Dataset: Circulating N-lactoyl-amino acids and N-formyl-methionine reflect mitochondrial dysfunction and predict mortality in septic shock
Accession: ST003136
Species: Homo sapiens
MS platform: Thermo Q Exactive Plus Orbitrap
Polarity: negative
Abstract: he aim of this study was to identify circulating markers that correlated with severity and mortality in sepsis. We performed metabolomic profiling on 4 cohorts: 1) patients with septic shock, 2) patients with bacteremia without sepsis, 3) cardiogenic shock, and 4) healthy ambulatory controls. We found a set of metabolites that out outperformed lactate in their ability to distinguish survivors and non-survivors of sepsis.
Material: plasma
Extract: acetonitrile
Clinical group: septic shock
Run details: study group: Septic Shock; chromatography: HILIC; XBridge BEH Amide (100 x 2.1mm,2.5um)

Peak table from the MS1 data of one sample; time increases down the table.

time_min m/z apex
4.14 114.024 2.1e5
4.14 324.097 1.5e5
4.16 267.109 8.1e5
4.16 117.056 7.6e5
4.16 115.020 7.2e5
4.16 103.613 4.9e5
4.16 118.031 4.3e5
4.16 683.912 3.0e5
4.16 235.028 1.8e5
4.16 231.076 1.3e5
4.18 627.375 7.2e5
4.18 92.005 5.4e5
4.18 116.972 2.3e5
4.18 160.040 2.1e5
4.18 92.026 1.5e5
4.18 143.108 1.2e5
4.20 89.052 6.4e5
4.20 92.064 4.0e5
4.22 833.806 7.4e5
4.22 249.061 6.1e5
4.22 221.006 2.9e5
4.22 93.010 1.7e5
4.22 166.984 1.0e5
4.24 212.090 6.6e5
4.24 158.082 6.0e5
4.24 965.895 4.6e5
4.24 940.925 2.7e5
4.24 115.921 2.4e5
4.24 99.009 1.9e5
4.24 190.072 1.7e5
4.24 143.071 1.1e5
4.26 223.098 3.2e5
4.26 269.055 1.5e5
4.26 90.427 1.4e5
4.26 92.975 9.6e4
4.26 171.139 7.6e4
4.27 868.889 7.2e5
4.27 90.206 5.3e5
4.27 186.052 2.7e5
4.27 219.087 1.5e5
